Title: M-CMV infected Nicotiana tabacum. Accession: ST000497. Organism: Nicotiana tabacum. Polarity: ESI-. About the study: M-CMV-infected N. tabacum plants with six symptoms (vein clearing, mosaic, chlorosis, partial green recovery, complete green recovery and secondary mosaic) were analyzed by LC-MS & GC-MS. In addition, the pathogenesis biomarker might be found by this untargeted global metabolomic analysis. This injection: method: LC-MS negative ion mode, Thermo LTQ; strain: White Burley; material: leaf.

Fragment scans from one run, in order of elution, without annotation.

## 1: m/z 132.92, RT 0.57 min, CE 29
132.95(1000),114.82(126)

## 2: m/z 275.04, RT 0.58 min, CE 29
256.90(59),159.83(44),158.84(1000),157.92(247),114.92(98)

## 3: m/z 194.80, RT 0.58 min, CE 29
132.80(36),96.68(1000)

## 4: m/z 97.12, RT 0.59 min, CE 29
96.81(1000),52.93(1)

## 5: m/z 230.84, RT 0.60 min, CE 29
132.81(758),96.78(1000)

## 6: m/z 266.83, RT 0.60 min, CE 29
132.80(1000)

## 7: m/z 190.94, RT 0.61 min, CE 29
172.75(363),146.82(117),128.83(69),127.01(29),110.88(1000),84.91(27)

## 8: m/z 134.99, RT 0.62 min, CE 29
134.82(1000),116.98(87),115.87(174),114.92(10),88.95(33),74.87(18)

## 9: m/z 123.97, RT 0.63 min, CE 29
123.74(1000),79.91(457),79.25(163),61.74(879)

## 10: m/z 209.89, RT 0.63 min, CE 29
209.77(1000),192.05(13),191.06(123),190.40(10),164.84(33),146.89(7),145.89(39),135.78(32)
134.99(25),108.68(28),61.68(204)

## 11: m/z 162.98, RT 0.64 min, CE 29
162.90(1000),118.72(25),117.64(692),61.63(778)

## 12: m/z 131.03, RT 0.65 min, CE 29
130.74(1000),112.93(1),61.86(22)

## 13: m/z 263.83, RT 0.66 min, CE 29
218.70(130),162.78(1000)

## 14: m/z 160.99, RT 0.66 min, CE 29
117.69(85),116.80(1000)

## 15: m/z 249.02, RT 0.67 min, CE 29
235.10(1000),231.09(198),223.79(307),223.09(378),219.84(568),219.18(844),216.12(754),204.93(884)
203.68(324),202.90(404),184.93(265),162.16(197),148.00(198),146.83(485),144.86(657),143.57(345)
136.96(985),122.99(162)

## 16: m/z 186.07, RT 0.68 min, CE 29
167.94(657),166.88(1000),165.84(367),154.94(97),149.00(156),147.97(533),147.12(533),145.91(136)
134.92(110),124.93(92),124.01(625),122.93(148),121.93(148),116.86(133),115.89(158),92.97(232)
91.84(291),90.95(243)

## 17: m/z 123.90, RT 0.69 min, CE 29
123.86(64),104.79(95),103.79(32),91.80(30),79.59(725),61.62(1000)

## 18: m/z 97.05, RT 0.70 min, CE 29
96.78(1000),52.81(15)

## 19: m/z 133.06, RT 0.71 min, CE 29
132.86(1000),114.83(256),86.91(10)

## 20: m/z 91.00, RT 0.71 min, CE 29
90.76(1000),89.00(13),76.88(1)

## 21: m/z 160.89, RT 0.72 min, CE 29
160.81(34),116.72(1000)

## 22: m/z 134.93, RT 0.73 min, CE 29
134.85(701),116.83(128),115.72(134),90.82(1000),88.81(59),74.68(28)

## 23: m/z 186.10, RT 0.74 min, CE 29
167.86(700),166.93(1000),165.82(397),149.05(136),147.94(475),146.96(446),145.74(120),124.99(171)
124.00(451),122.93(128),121.92(115),116.92(128),115.81(136),100.64(289),92.91(177),91.77(219)
90.80(157),74.64(127)

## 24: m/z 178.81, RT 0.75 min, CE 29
178.79(23),160.95(220),160.33(30),158.94(23),148.80(29),142.95(107),134.77(1000),134.12(95)
130.83(21),118.83(62),112.89(35),106.95(26),88.84(64),86.78(22)

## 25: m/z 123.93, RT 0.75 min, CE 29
123.83(611),79.64(795),61.68(1000)

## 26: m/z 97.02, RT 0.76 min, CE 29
96.75(1000),52.69(22)

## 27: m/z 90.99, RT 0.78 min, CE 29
90.66(1000),88.90(4),72.88(2),71.97(2)

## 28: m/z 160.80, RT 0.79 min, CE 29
116.73(1000)

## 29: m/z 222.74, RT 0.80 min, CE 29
222.83(237),210.06(50),208.75(107),204.88(121),204.02(32),185.90(80),178.78(1000),178.12(175)
177.07(48),166.81(28),160.92(39),159.92(90)

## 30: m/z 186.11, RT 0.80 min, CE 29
167.95(809),166.90(1000),165.77(262),148.95(122),147.84(395),146.91(413),141.06(143),134.61(128)
124.83(182),123.84(467),122.80(140),121.80(171),116.99(155),115.89(132),100.77(209),92.87(117)
91.80(237),90.83(128)

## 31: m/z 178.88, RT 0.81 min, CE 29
160.84(135),142.90(59),134.68(1000),118.94(33),112.77(23),88.85(37)

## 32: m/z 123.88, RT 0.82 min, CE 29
123.86(106),79.79(646),79.14(180),61.72(1000)

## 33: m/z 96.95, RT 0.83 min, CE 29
96.60(1000),52.72(26)

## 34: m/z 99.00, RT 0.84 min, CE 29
98.77(1000),54.70(52)

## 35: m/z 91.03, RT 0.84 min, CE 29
90.69(1000),71.95(2),70.88(2)

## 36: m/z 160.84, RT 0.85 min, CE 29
116.70(1000)

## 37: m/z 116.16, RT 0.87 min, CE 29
115.84(1000),114.86(161)

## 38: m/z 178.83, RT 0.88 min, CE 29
160.81(77),142.97(25),134.68(1000),88.88(23)

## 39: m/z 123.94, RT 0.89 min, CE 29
123.86(38),79.57(691),61.59(1000)

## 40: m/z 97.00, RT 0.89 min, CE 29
96.76(1000),52.77(25)

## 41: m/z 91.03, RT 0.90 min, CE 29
90.65(1000),72.93(1),72.08(1)

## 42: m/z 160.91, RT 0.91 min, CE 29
160.70(29),130.98(22),116.78(1000)

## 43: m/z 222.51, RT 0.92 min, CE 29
222.80(226),210.10(61),208.98(123),204.87(115),204.09(21),200.02(135),185.99(23),178.69(1000)

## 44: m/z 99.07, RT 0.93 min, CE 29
98.70(1000),54.60(45)

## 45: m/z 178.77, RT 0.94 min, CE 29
160.93(63),142.84(23),134.73(1000),118.80(21),88.60(20)

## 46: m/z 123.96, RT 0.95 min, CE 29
123.86(128),104.95(24),79.79(571),79.13(242),61.75(1000)

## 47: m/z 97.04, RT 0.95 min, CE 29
96.81(1000),52.74(24)

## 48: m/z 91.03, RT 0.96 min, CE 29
90.71(1000),72.88(1),71.89(1),59.90(1)

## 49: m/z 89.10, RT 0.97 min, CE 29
88.76(1000),87.84(121)

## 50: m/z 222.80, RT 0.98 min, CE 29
222.96(135),210.74(20),209.94(85),208.74(129),204.95(36),203.92(22),199.89(93),194.83(24)
179.85(33),178.93(1000),178.25(618)

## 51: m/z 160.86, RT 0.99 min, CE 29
161.03(24),130.86(31),116.80(1000),96.80(20)

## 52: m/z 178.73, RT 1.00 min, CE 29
160.93(122),142.97(40),134.63(1000),118.85(28),88.73(32)

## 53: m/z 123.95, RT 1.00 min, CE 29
123.93(68),104.85(23),79.50(790),61.73(1000)

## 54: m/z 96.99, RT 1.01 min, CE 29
96.73(1000),52.72(22)

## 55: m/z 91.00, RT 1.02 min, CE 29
90.68(1000),72.99(1),59.91(1)

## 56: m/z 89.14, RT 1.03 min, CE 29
88.72(1000),87.80(103)

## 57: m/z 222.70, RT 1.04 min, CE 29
222.85(221),209.58(67),208.67(132),204.87(83),199.92(75),184.74(20),178.91(1000),178.19(266)
176.98(23),162.96(24),160.99(70)

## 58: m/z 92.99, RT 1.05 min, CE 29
92.82(1000),92.01(89)

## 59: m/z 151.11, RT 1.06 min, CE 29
150.98(1000),99.81(36)

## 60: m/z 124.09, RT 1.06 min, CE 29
123.83(79),104.86(53),79.66(839),61.68(1000)

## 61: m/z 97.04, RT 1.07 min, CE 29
96.80(1000),52.66(27)

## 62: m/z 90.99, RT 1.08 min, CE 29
90.94(1000),90.26(286)

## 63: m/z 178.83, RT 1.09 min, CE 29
160.85(135),142.90(60),134.74(1000),118.88(36),88.85(48)

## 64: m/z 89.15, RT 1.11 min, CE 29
88.72(1000),87.75(80)

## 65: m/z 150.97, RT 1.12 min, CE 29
150.94(1000),135.72(21),132.89(122),131.97(19),130.72(35),122.98(6),121.95(42),118.45(33)
112.72(10),110.08(6),109.03(5),106.86(14),105.88(6),104.82(13),100.87(15),99.90(157)
98.76(18),88.75(25)

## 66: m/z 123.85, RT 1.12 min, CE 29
123.80(121),79.60(771),61.74(1000)

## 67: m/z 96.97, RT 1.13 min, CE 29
96.67(1000),78.87(1),52.73(26)

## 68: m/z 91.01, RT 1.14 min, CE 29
90.68(1000),59.89(1)

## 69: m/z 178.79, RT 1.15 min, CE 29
160.85(110),142.94(45),134.73(1000),130.95(21),118.99(27),88.84(38)

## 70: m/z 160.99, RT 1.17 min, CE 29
160.94(307),142.85(24),130.87(32),117.90(30),116.71(1000),115.00(28),98.87(171)

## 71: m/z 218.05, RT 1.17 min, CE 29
120.77(1000)

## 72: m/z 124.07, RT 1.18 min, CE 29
123.88(116),104.95(30),79.64(834),61.72(1000)

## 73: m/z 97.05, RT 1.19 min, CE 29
96.72(1000),52.76(25)

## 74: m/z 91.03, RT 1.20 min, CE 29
90.86(1000),89.90(68)
